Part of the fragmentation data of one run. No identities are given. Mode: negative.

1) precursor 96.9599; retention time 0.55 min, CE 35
96.960 | 1.000; 83.922 | 0.065; 79.957 | 0.445; 78.959 | 0.603; 56.914 | 0.055

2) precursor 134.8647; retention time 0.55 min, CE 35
134.865 | 1.000; 125.312 | 0.200; 101.243 | 0.183; 89.024 | 0.768; 84.789 | 0.195; 51.554 | 0.189

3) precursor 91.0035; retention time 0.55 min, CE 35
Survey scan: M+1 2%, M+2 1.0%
78.124 | 1.000; 57.706 | 0.805; 57.695 | 0.875; 54.742 | 0.796; 51.293 | 0.815; 50.733 | 0.854

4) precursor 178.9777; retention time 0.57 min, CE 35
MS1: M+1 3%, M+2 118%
134.987 | 0.599; 131.557 | 0.197; 126.938 | 0.178; 90.998 | 1.000; 74.341 | 0.185; 59.461 | 0.183; 58.349 | 0.179

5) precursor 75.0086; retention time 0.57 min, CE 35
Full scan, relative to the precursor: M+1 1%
75.009 | 1.000; 69.341 | 0.150; 68.423 | 0.155; 66.312 | 0.146; 65.061 | 0.159; 61.855 | 0.191; 61.271 | 0.140; 60.653 | 0.143; 58.501 | 0.193; 58.235 | 0.168; 58.087 | 0.154; 53.855 | 0.161; 52.602 | 0.161

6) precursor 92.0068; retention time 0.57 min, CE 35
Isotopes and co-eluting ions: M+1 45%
58.090 | 0.889; 58.053 | 0.997; 58.038 | 1.000; 54.899 | 0.812

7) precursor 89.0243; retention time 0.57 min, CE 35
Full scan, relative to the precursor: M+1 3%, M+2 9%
89.024 | 1.000; 87.425 | 0.241; 80.819 | 0.249; 80.035 | 0.234; 74.201 | 0.228; 68.695 | 0.219; 68.588 | 0.225; 63.966 | 0.203; 61.129 | 0.191

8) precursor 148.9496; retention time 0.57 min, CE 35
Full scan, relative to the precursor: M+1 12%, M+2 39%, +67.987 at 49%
147.179 | 1.000; 106.707 | 0.755; 92.994 | 0.840; 84.820 | 0.826; 84.582 | 0.767; 79.095 | 0.685; 77.322 | 0.759; 68.309 | 0.782; 67.661 | 0.730; 66.256 | 0.931; 61.564 | 0.737

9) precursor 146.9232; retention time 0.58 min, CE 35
143.128 | 0.196; 141.208 | 0.170; 89.790 | 0.178; 84.191 | 0.211; 64.832 | 0.214; 61.988 | 1.000; 54.549 | 0.175; 51.335 | 0.166

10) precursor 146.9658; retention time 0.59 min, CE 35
104.854 | 0.458; 90.311 | 0.465; 83.187 | 0.471; 80.618 | 0.468; 79.670 | 0.498; 75.424 | 0.430; 68.953 | 0.532; 61.988 | 1.000; 61.760 | 0.432

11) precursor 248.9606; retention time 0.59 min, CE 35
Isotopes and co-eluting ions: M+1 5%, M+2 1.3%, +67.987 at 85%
112.985 | 1.000

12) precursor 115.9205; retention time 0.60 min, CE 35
112.512 | 0.886; 94.019 | 0.774; 66.309 | 0.774; 63.332 | 1.000

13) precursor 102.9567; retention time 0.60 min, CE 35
102.956 | 0.146; 91.082 | 0.113; 74.962 | 1.000; 56.987 | 0.115

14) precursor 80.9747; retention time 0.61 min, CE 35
68.167 | 1.000

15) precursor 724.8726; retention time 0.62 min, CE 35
326.760 | 0.081; 278.830 | 0.131; 276.833 | 0.102; 270.798 | 0.205; 268.801 | 0.452; 266.804 | 0.149; 210.842 | 0.214; 208.845 | 0.160; 152.883 | 0.124; 150.886 | 0.176; 102.957 | 0.215; 96.922 | 0.069; 94.925 | 0.626; 92.928 | 1.000

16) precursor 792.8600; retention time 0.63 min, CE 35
560.591 | 0.076; 558.595 | 0.083; 326.759 | 0.154; 278.830 | 0.085; 270.798 | 0.199; 268.801 | 0.595; 266.803 | 0.301; 210.842 | 0.234; 208.845 | 0.202; 152.883 | 0.118; 150.886 | 0.181; 102.957 | 0.174; 94.925 | 0.604; 92.928 | 1.000

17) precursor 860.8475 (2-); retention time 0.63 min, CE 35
278.830 | 0.108; 272.794 | 0.126; 270.798 | 0.352; 268.801 | 0.521; 266.804 | 0.293; 212.839 | 0.134; 210.842 | 0.270; 208.845 | 0.160; 152.883 | 0.125; 150.886 | 0.186; 102.956 | 0.194; 96.922 | 0.120; 94.925 | 0.724; 92.928 | 1.000

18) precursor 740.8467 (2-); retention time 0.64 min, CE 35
278.830 | 0.110; 272.795 | 0.101; 270.798 | 0.231; 268.801 | 0.479; 266.804 | 0.202; 212.839 | 0.092; 210.842 | 0.221; 208.845 | 0.135; 173.544 | 0.088; 152.883 | 0.136; 150.887 | 0.148; 96.922 | 0.095; 94.925 | 0.610; 92.928 | 1.000

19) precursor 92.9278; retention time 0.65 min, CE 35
92.928 | 1.000; 78.961 | 0.006; 64.092 | 0.005; 50.007 | 0.005

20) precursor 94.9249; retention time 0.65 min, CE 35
94.925 | 1.000; 87.095 | 0.006; 60.912 | 0.006

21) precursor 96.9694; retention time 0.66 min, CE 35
96.969 | 0.057; 78.959 | 1.000

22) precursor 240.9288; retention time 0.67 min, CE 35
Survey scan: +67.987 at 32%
237.963 | 0.072; 108.902 | 0.128; 96.922 | 0.157; 92.928 | 1.000; 89.110 | 0.061

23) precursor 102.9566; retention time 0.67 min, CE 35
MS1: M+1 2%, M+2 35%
86.536 | 0.265; 74.961 | 1.000; 74.159 | 0.229; 72.355 | 0.235; 67.256 | 0.216; 65.426 | 0.228; 65.424 | 0.235; 62.565 | 0.250; 61.817 | 0.215; 60.752 | 0.219; 60.216 | 0.234; 52.114 | 0.215

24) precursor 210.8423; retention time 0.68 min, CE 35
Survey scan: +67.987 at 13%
94.925 | 0.989; 92.928 | 1.000

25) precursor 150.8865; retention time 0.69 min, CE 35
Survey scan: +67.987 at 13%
92.928 | 1.000

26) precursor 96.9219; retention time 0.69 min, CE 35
96.922 | 0.034; 78.959 | 1.000

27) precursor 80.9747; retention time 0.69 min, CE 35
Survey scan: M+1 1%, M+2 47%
80.974 | 1.000; 75.862 | 0.360; 69.386 | 0.280; 60.396 | 0.273; 57.541 | 0.349; 55.681 | 0.316

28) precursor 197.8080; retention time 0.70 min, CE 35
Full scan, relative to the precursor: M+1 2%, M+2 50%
197.808 | 0.322; 162.839 | 1.000; 160.842 | 0.388

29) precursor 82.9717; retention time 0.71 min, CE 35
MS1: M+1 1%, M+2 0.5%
82.971 | 1.000; 77.406 | 0.432; 74.952 | 0.553; 68.849 | 0.487; 68.712 | 0.473; 60.557 | 0.463; 60.188 | 0.464; 60.163 | 0.525; 57.637 | 0.447; 57.173 | 0.406; 56.422 | 0.423; 55.148 | 0.471; 54.740 | 0.397

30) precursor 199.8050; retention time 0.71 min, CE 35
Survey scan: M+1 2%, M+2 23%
199.805 | 0.464; 164.836 | 0.915; 162.839 | 1.000

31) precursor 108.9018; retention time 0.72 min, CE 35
103.579 | 0.157; 100.292 | 0.156; 98.906 | 0.169; 63.316 | 0.176; 61.988 | 1.000; 50.749 | 0.143

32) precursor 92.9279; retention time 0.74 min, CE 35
92.928 | 1.000; 85.511 | 0.108; 79.905 | 0.090; 62.751 | 0.086; 61.808 | 0.084; 55.481 | 0.085; 52.440 | 0.090

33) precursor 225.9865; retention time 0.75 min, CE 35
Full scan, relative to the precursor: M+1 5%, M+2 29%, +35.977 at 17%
190.862 | 0.078; 168.027 | 1.000; 140.032 | 0.062; 135.901 | 0.091; 111.153 | 0.057; 100.040 | 0.305; 96.969 | 0.066; 92.920 | 0.056; 91.912 | 0.118; 78.959 | 0.197; 78.918 | 0.068; 60.994 | 0.053

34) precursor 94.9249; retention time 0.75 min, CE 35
94.925 | 1.000; 88.877 | 0.162; 85.082 | 0.125; 79.957 | 0.298; 58.057 | 0.163

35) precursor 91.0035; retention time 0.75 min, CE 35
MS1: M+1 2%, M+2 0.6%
72.701 | 0.875; 66.260 | 0.817; 64.889 | 0.877; 57.609 | 0.757; 50.447 | 1.000

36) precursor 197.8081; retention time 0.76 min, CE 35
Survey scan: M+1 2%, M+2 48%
197.808 | 0.318; 162.839 | 1.000; 160.842 | 0.382

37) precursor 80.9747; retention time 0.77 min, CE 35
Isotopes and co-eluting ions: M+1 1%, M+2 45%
80.974 | 1.000; 54.959 | 0.588; 53.767 | 0.588

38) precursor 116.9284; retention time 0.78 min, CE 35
116.928 | 0.877; 99.926 | 1.000; 73.029 | 0.061

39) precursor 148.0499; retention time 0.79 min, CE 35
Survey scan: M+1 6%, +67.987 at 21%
102.945 | 0.906; 90.469 | 0.932; 83.803 | 0.927; 70.792 | 1.000; 67.830 | 0.842; 65.750 | 0.871; 56.868 | 0.781; 54.894 | 0.855

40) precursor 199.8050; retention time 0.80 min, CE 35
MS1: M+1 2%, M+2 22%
199.805 | 0.489; 164.836 | 0.929; 162.839 | 1.000

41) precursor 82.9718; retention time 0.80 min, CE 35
64.643 | 0.748; 58.859 | 0.713; 55.408 | 1.000; 53.726 | 0.827; 51.948 | 0.665

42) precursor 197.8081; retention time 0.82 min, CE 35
197.808 | 0.306; 162.839 | 1.000; 160.842 | 0.379

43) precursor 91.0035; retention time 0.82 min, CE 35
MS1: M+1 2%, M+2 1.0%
69.110 | 0.860; 67.229 | 0.986; 56.589 | 1.000; 51.667 | 0.876

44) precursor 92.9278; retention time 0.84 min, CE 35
92.927 | 0.974; 77.238 | 0.893; 68.968 | 0.897; 67.777 | 0.820; 65.507 | 1.000; 63.780 | 0.896

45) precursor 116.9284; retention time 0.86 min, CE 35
116.928 | 0.712; 99.925 | 1.000; 73.029 | 0.050

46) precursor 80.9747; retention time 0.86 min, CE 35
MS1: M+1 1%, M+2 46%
77.998 | 0.878; 73.002 | 1.000; 69.017 | 0.938; 65.907 | 0.948

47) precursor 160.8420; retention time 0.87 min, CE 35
160.842 | 1.000; 141.025 | 0.086; 121.905 | 0.071; 92.928 | 0.186; 80.921 | 0.075; 61.988 | 0.118

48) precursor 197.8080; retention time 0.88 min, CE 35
197.808 | 0.332; 162.839 | 1.000; 160.842 | 0.392

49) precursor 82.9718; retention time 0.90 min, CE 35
72.572 | 1.000; 71.976 | 0.892; 69.267 | 0.958; 66.206 | 0.822; 51.310 | 0.841

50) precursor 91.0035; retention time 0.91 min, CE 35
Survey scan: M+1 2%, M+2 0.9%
84.315 | 0.828; 65.406 | 0.879; 61.426 | 0.842; 55.110 | 0.846; 52.783 | 1.000

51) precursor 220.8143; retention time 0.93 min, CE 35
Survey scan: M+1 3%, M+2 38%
179.015 | 0.045; 162.839 | 1.000; 150.016 | 0.048; 150.008 | 0.054; 150.001 | 0.062; 149.986 | 0.070; 84.981 | 0.049; 60.995 | 0.052; 54.993 | 0.045; 52.972 | 0.062

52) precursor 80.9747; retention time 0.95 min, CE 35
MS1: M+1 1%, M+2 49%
52.749 | 0.963; 51.580 | 1.000; 51.237 | 0.894

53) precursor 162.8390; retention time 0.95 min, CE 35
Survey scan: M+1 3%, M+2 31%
162.839 | 1.000; 158.719 | 0.147; 143.280 | 0.135; 134.507 | 0.156; 69.021 | 0.137; 65.436 | 0.118; 63.312 | 0.122; 56.158 | 0.121; 55.417 | 0.112; 55.374 | 0.134; 54.285 | 0.110

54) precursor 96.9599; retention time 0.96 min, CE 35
96.960 | 0.319; 79.957 | 0.181; 78.959 | 1.000

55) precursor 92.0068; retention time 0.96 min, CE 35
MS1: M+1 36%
75.286 | 1.000; 66.252 | 0.935; 56.622 | 0.941

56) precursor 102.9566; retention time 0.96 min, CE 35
90.880 | 0.864; 84.251 | 0.977; 78.487 | 0.981; 76.757 | 1.000; 71.866 | 0.816; 58.030 | 0.967; 55.649 | 0.813

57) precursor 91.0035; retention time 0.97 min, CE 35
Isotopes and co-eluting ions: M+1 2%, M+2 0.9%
81.833 | 0.851; 79.134 | 0.935; 77.970 | 1.000; 55.001 | 0.927; 52.804 | 0.874

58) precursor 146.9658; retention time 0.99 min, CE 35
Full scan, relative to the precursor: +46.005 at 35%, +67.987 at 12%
120.122 | 0.027; 114.005 | 0.028; 104.115 | 0.027; 101.024 | 0.031; 92.893 | 0.028; 74.024 | 0.036; 68.040 | 0.025; 61.988 | 1.000

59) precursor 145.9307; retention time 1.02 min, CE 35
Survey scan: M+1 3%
128.035 | 0.559; 102.056 | 0.595; 101.024 | 0.356; 98.024 | 0.532; 84.045 | 0.647; 74.024 | 1.000; 61.988 | 0.430

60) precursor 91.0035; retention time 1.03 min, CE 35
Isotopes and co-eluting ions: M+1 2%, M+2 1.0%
71.331 | 0.904; 67.013 | 0.905; 59.018 | 1.000; 55.127 | 0.893; 52.764 | 0.863

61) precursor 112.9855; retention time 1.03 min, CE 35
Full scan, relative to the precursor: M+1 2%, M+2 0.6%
68.995 | 1.000

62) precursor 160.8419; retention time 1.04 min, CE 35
160.842 | 1.000; 72.999 | 0.179; 52.005 | 0.169; 50.895 | 0.143

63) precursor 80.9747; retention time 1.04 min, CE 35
68.702 | 1.000; 57.188 | 0.806

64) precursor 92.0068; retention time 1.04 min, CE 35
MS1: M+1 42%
83.070 | 0.952; 82.960 | 1.000; 76.937 | 0.983; 70.049 | 0.976; 60.990 | 0.939

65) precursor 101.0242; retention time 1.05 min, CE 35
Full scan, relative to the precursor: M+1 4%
96.097 | 1.000; 85.232 | 0.876; 74.381 | 0.854; 73.397 | 0.827; 66.186 | 0.846; 63.880 | 0.998; 63.234 | 0.802; 62.989 | 0.968; 58.481 | 0.819; 54.577 | 0.920; 53.416 | 0.853

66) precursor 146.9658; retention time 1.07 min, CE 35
61.988 | 1.000

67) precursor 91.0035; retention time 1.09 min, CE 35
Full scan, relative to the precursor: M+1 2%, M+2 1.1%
88.106 | 0.934; 64.195 | 0.990; 61.065 | 0.967; 60.784 | 0.864; 59.883 | 1.000; 59.770 | 0.999; 55.025 | 0.869; 51.756 | 0.961; 50.676 | 0.930

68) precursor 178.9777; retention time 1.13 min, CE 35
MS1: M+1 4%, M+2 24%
178.978 | 0.103; 151.895 | 0.096; 134.988 | 0.772; 110.099 | 0.094; 90.998 | 1.000; 55.946 | 0.080

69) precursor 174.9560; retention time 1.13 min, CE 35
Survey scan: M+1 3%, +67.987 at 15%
146.961 | 0.862; 118.966 | 1.000; 116.928 | 0.139; 81.052 | 0.075; 80.108 | 0.086

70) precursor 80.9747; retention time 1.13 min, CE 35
62.785 | 1.000; 59.564 | 0.952

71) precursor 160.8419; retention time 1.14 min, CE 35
160.841 | 1.000; 107.279 | 0.248; 97.183 | 0.187; 90.080 | 0.207; 87.289 | 0.200; 75.834 | 0.203; 51.295 | 0.203

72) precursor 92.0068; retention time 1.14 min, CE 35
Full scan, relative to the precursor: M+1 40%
71.593 | 0.762; 71.061 | 1.000; 67.172 | 0.791; 63.494 | 0.960

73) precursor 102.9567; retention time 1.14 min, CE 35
98.770 | 1.000; 50.740 | 0.876

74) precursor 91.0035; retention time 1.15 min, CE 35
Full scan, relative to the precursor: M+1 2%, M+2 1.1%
88.967 | 0.960; 87.805 | 0.963; 87.802 | 1.000; 73.239 | 0.993; 65.990 | 0.987; 63.610 | 0.908; 59.632 | 0.916; 57.200 | 0.958; 56.440 | 0.977

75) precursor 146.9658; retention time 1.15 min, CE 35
61.988 | 1.000

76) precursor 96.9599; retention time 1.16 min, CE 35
96.960 | 0.545; 79.957 | 0.279; 78.959 | 1.000

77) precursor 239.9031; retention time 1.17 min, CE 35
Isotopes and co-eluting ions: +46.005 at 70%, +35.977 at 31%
223.142 | 0.896; 203.817 | 0.850; 165.124 | 0.660; 150.016 | 0.784; 149.998 | 1.000

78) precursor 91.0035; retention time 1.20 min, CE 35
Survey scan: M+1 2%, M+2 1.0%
75.305 | 0.881; 75.204 | 0.889; 75.132 | 1.000; 67.781 | 0.911; 64.372 | 0.812; 61.569 | 0.866; 57.104 | 0.839

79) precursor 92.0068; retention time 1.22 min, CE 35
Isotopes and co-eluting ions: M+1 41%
70.573 | 0.826; 68.116 | 0.728; 57.841 | 0.822; 50.066 | 1.000

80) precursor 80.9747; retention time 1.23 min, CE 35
78.987 | 0.821; 74.669 | 0.835; 71.149 | 0.946; 69.640 | 0.853; 51.642 | 1.000

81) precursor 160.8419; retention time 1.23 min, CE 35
160.842 | 1.000; 156.926 | 0.373; 115.960 | 0.308; 86.974 | 0.316; 68.037 | 0.345

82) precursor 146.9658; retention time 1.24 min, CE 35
89.024 | 0.029; 61.988 | 1.000

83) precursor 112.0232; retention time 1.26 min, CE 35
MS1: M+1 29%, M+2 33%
112.023 | 1.000; 103.720 | 0.726; 102.191 | 0.731; 63.854 | 0.614; 52.565 | 0.619; 50.982 | 0.694

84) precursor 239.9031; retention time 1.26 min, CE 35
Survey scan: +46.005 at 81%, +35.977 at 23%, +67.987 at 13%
165.047 | 0.380; 149.990 | 0.498; 149.983 | 0.468; 149.977 | 0.505; 131.152 | 0.384; 125.123 | 0.382; 89.024 | 1.000; 79.989 | 0.394; 65.925 | 0.466; 62.897 | 0.445; 61.988 | 0.366

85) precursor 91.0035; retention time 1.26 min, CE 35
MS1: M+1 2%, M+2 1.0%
74.745 | 0.962; 72.988 | 0.982; 71.916 | 0.815; 68.501 | 1.000; 54.821 | 0.894

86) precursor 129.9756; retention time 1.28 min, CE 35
122.968 | 0.028; 112.147 | 0.028; 100.917 | 0.024; 61.988 | 1.000

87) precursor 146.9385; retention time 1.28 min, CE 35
89.024 | 0.028; 61.988 | 1.000

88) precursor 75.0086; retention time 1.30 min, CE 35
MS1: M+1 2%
75.008 | 1.000; 56.365 | 0.115

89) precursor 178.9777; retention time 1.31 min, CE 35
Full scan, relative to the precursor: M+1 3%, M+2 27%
135.862 | 0.086; 134.988 | 0.960; 105.061 | 0.102; 95.989 | 0.111; 90.998 | 1.000; 78.001 | 0.081

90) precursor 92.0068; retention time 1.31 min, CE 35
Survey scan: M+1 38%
82.912 | 1.000; 64.157 | 0.896; 63.265 | 0.847

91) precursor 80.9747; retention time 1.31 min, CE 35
69.114 | 0.901; 57.393 | 0.953; 52.800 | 1.000

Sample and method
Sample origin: Vibrio cholerae
Acquired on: Thermo Fusion Orbitrap
Sample: method: rp neg; strain: N16961 background; material: bacterial cells; sample source: Bacterial origin; factor: mutanat
Data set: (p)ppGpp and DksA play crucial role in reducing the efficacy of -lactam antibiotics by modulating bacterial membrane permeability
